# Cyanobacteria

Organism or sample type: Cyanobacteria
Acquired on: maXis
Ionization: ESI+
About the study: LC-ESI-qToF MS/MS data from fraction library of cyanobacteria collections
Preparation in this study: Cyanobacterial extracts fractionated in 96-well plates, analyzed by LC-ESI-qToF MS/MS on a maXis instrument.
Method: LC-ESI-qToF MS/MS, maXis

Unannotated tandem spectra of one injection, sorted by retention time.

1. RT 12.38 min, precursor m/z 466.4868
1) mz: 126.066 | rel_int: 306
2) mz: 226.950 | rel_int: 472
3) mz: 257.304 | rel_int: 361
4) mz: 270.324 | rel_int: 298
5) mz: 275.164 | rel_int: 556
6) mz: 276.122 | rel_int: 403
7) mz: 359.203 | rel_int: 298
8) mz: 382.345 | rel_int: 333
9) mz: 383.006 | rel_int: 312
10) mz: 413.325 | rel_int: 333
11) mz: 427.272 | rel_int: 389
12) mz: 434.208 | rel_int: 382
13) mz: 463.271 | rel_int: 1000
14) mz: 463.306 | rel_int: 333
15) mz: 463.774 | rel_int: 354
16) mz: 464.232 | rel_int: 417
17) mz: 464.306 | rel_int: 562
18) mz: 464.394 | rel_int: 306

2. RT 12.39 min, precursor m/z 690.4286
1) mz: 135.003 | rel_int: 504
2) mz: 200.954 | rel_int: 719
3) mz: 226.952 | rel_int: 455
4) mz: 235.161 | rel_int: 463
5) mz: 251.163 | rel_int: 934
6) mz: 265.956 | rel_int: 595
7) mz: 349.246 | rel_int: 479
8) mz: 439.344 | rel_int: 521
9) mz: 440.342 | rel_int: 636
10) mz: 461.324 | rel_int: 901
11) mz: 461.442 | rel_int: 479
12) mz: 462.322 | rel_int: 728
13) mz: 517.353 | rel_int: 1000
14) mz: 543.378 | rel_int: 529
15) mz: 686.440 | rel_int: 686
16) mz: 687.392 | rel_int: 579
17) mz: 687.429 | rel_int: 728
18) mz: 687.508 | rel_int: 546

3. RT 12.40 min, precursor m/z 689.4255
1) mz: 226.952 | rel_int: 214
2) mz: 251.162 | rel_int: 340
3) mz: 265.961 | rel_int: 187
4) mz: 291.153 | rel_int: 151
5) mz: 362.922 | rel_int: 141
6) mz: 430.904 | rel_int: 179
7) mz: 439.338 | rel_int: 218
8) mz: 461.325 | rel_int: 645
9) mz: 462.332 | rel_int: 208
10) mz: 517.353 | rel_int: 237
11) mz: 556.856 | rel_int: 147
12) mz: 619.491 | rel_int: 147
13) mz: 622.933 | rel_int: 204
14) mz: 685.434 | rel_int: 582
15) mz: 686.440 | rel_int: 1000
16) mz: 686.614 | rel_int: 156
17) mz: 687.439 | rel_int: 485
18) mz: 687.510 | rel_int: 139

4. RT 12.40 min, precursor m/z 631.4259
1) mz: 90.977 | rel_int: 136
2) mz: 158.962 | rel_int: 588
3) mz: 179.065 | rel_int: 158
4) mz: 208.107 | rel_int: 133
5) mz: 226.950 | rel_int: 1000
6) mz: 294.939 | rel_int: 151
7) mz: 310.145 | rel_int: 136
8) mz: 319.231 | rel_int: 154
9) mz: 362.926 | rel_int: 657
10) mz: 430.915 | rel_int: 736
11) mz: 595.356 | rel_int: 139
12) mz: 598.394 | rel_int: 151
13) mz: 614.539 | rel_int: 142
14) mz: 628.319 | rel_int: 185
15) mz: 628.901 | rel_int: 185
16) mz: 629.471 | rel_int: 388
17) mz: 629.542 | rel_int: 273
18) mz: 631.433 | rel_int: 209

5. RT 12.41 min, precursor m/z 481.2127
1) mz: 158.958 | rel_int: 154
2) mz: 189.055 | rel_int: 192
3) mz: 207.132 | rel_int: 185
4) mz: 257.125 | rel_int: 164
5) mz: 283.095 | rel_int: 171
6) mz: 349.176 | rel_int: 234
7) mz: 355.187 | rel_int: 140
8) mz: 357.192 | rel_int: 164
9) mz: 362.932 | rel_int: 196
10) mz: 414.272 | rel_int: 154
11) mz: 434.332 | rel_int: 143
12) mz: 438.464 | rel_int: 161
13) mz: 441.295 | rel_int: 1000
14) mz: 441.365 | rel_int: 140
15) mz: 462.759 | rel_int: 143
16) mz: 464.126 | rel_int: 175
17) mz: 479.235 | rel_int: 248
18) mz: 479.288 | rel_int: 150

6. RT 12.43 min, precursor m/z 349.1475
1) mz: 172.006 | rel_int: 476
2) mz: 218.175 | rel_int: 581
3) mz: 279.188 | rel_int: 409
4) mz: 346.144 | rel_int: 419
5) mz: 347.103 | rel_int: 467
6) mz: 347.168 | rel_int: 352
7) mz: 347.197 | rel_int: 619
8) mz: 347.245 | rel_int: 1000

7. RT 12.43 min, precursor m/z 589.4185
1) mz: 135.003 | rel_int: 651
2) mz: 173.077 | rel_int: 566
3) mz: 234.192 | rel_int: 626
4) mz: 249.905 | rel_int: 590
5) mz: 283.261 | rel_int: 747
6) mz: 309.139 | rel_int: 651
7) mz: 320.856 | rel_int: 832
8) mz: 330.854 | rel_int: 783
9) mz: 336.918 | rel_int: 626
10) mz: 430.903 | rel_int: 747
11) mz: 472.434 | rel_int: 578
12) mz: 508.274 | rel_int: 675
13) mz: 525.283 | rel_int: 1000
14) mz: 565.328 | rel_int: 675
15) mz: 573.394 | rel_int: 988
16) mz: 587.334 | rel_int: 1000
17) mz: 587.424 | rel_int: 988
18) mz: 587.494 | rel_int: 892

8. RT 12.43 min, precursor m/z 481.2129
1) mz: 144.081 | rel_int: 373
2) mz: 157.127 | rel_int: 357
3) mz: 254.284 | rel_int: 341
4) mz: 269.705 | rel_int: 325
5) mz: 284.296 | rel_int: 532
6) mz: 285.300 | rel_int: 310
7) mz: 335.266 | rel_int: 365
8) mz: 353.404 | rel_int: 325
9) mz: 379.086 | rel_int: 317
10) mz: 440.293 | rel_int: 413
11) mz: 441.292 | rel_int: 1000
12) mz: 441.364 | rel_int: 341
13) mz: 442.302 | rel_int: 516
14) mz: 450.248 | rel_int: 333
15) mz: 478.421 | rel_int: 405
16) mz: 479.268 | rel_int: 532
17) mz: 479.355 | rel_int: 730
18) mz: 479.398 | rel_int: 484

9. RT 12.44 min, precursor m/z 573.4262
1) mz: 173.075 | rel_int: 245
2) mz: 188.991 | rel_int: 266
3) mz: 226.949 | rel_int: 346
4) mz: 239.181 | rel_int: 245
5) mz: 312.292 | rel_int: 277
6) mz: 337.028 | rel_int: 282
7) mz: 384.221 | rel_int: 282
8) mz: 401.357 | rel_int: 239
9) mz: 402.047 | rel_int: 378
10) mz: 436.939 | rel_int: 261
11) mz: 503.272 | rel_int: 261
12) mz: 526.496 | rel_int: 261
13) mz: 560.057 | rel_int: 250
14) mz: 570.317 | rel_int: 1000
15) mz: 570.446 | rel_int: 324
16) mz: 570.477 | rel_int: 383
17) mz: 571.336 | rel_int: 670
18) mz: 571.506 | rel_int: 899

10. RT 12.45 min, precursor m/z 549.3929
1) mz: 150.127 | rel_int: 92
2) mz: 207.170 | rel_int: 94
3) mz: 227.951 | rel_int: 98
4) mz: 295.088 | rel_int: 94
5) mz: 298.354 | rel_int: 109
6) mz: 312.002 | rel_int: 96
7) mz: 333.184 | rel_int: 107
8) mz: 386.457 | rel_int: 91
9) mz: 412.917 | rel_int: 87
10) mz: 481.260 | rel_int: 111
11) mz: 482.263 | rel_int: 205
12) mz: 493.546 | rel_int: 100
13) mz: 503.232 | rel_int: 109
14) mz: 508.936 | rel_int: 98
15) mz: 521.572 | rel_int: 118
16) mz: 546.454 | rel_int: 131
17) mz: 547.462 | rel_int: 1000
18) mz: 547.841 | rel_int: 89

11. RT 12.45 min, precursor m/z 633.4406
1) mz: 158.960 | rel_int: 318
2) mz: 226.948 | rel_int: 667
3) mz: 286.127 | rel_int: 70
4) mz: 294.940 | rel_int: 85
5) mz: 319.222 | rel_int: 77
6) mz: 362.924 | rel_int: 633
7) mz: 430.909 | rel_int: 355
8) mz: 431.908 | rel_int: 76
9) mz: 449.183 | rel_int: 91
10) mz: 498.901 | rel_int: 135
11) mz: 504.419 | rel_int: 63
12) mz: 569.307 | rel_int: 69
13) mz: 569.449 | rel_int: 85
14) mz: 631.264 | rel_int: 78
15) mz: 631.321 | rel_int: 114
16) mz: 631.381 | rel_int: 74
17) mz: 631.485 | rel_int: 1000
18) mz: 631.571 | rel_int: 78

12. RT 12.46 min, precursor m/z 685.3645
1) mz: 109.066 | rel_int: 93
2) mz: 125.095 | rel_int: 93
3) mz: 147.062 | rel_int: 107
4) mz: 155.067 | rel_int: 91
5) mz: 158.962 | rel_int: 113
6) mz: 226.951 | rel_int: 97
7) mz: 251.158 | rel_int: 93
8) mz: 265.148 | rel_int: 95
9) mz: 294.938 | rel_int: 89
10) mz: 307.185 | rel_int: 101
11) mz: 313.871 | rel_int: 91
12) mz: 348.273 | rel_int: 105
13) mz: 587.411 | rel_int: 109
14) mz: 588.603 | rel_int: 103
15) mz: 650.783 | rel_int: 99
16) mz: 682.506 | rel_int: 99
17) mz: 683.425 | rel_int: 1000
18) mz: 683.602 | rel_int: 151

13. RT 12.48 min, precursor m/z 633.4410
1) mz: 154.052 | rel_int: 116
2) mz: 158.992 | rel_int: 667
3) mz: 226.990 | rel_int: 919
4) mz: 262.201 | rel_int: 116
5) mz: 294.989 | rel_int: 126
6) mz: 319.274 | rel_int: 224
7) mz: 362.988 | rel_int: 1000
8) mz: 365.008 | rel_int: 176
9) mz: 399.457 | rel_int: 124
10) mz: 430.988 | rel_int: 789
11) mz: 431.989 | rel_int: 172
12) mz: 449.268 | rel_int: 149
13) mz: 498.986 | rel_int: 290
14) mz: 566.989 | rel_int: 226
15) mz: 569.423 | rel_int: 234
16) mz: 569.552 | rel_int: 228
17) mz: 631.603 | rel_int: 799
18) mz: 631.689 | rel_int: 130

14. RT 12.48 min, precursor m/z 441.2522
1) mz: 173.011 | rel_int: 437
2) mz: 258.183 | rel_int: 563
3) mz: 273.096 | rel_int: 644
4) mz: 335.314 | rel_int: 598
5) mz: 337.197 | rel_int: 495
6) mz: 357.211 | rel_int: 425
7) mz: 371.225 | rel_int: 517
8) mz: 371.267 | rel_int: 402
9) mz: 372.238 | rel_int: 402
10) mz: 375.285 | rel_int: 506
11) mz: 399.300 | rel_int: 437
12) mz: 437.319 | rel_int: 563
13) mz: 438.318 | rel_int: 1000
14) mz: 438.467 | rel_int: 598
15) mz: 439.313 | rel_int: 828
16) mz: 439.409 | rel_int: 276

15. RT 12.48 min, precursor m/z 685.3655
1) mz: 128.100 | rel_int: 66
2) mz: 149.154 | rel_int: 67
3) mz: 158.992 | rel_int: 89
4) mz: 226.990 | rel_int: 128
5) mz: 253.143 | rel_int: 55
6) mz: 266.000 | rel_int: 61
7) mz: 291.288 | rel_int: 60
8) mz: 317.198 | rel_int: 58
9) mz: 396.405 | rel_int: 56
10) mz: 407.246 | rel_int: 67
11) mz: 431.195 | rel_int: 67
12) mz: 447.300 | rel_int: 60
13) mz: 530.925 | rel_int: 56
14) mz: 591.572 | rel_int: 79
15) mz: 664.721 | rel_int: 58
16) mz: 682.645 | rel_int: 81
17) mz: 683.554 | rel_int: 1000
18) mz: 683.639 | rel_int: 189

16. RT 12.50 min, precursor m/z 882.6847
1) mz: 226.989 | rel_int: 1000
2) mz: 240.105 | rel_int: 489
3) mz: 279.245 | rel_int: 316
4) mz: 317.277 | rel_int: 305
5) mz: 350.224 | rel_int: 293
6) mz: 353.157 | rel_int: 293
7) mz: 362.990 | rel_int: 604
8) mz: 379.279 | rel_int: 293
9) mz: 421.321 | rel_int: 362
10) mz: 494.662 | rel_int: 546
11) mz: 495.659 | rel_int: 471
12) mz: 583.972 | rel_int: 425
13) mz: 754.690 | rel_int: 368
14) mz: 783.748 | rel_int: 586
15) mz: 815.654 | rel_int: 396
16) mz: 879.712 | rel_int: 362
17) mz: 879.905 | rel_int: 316
18) mz: 880.284 | rel_int: 328
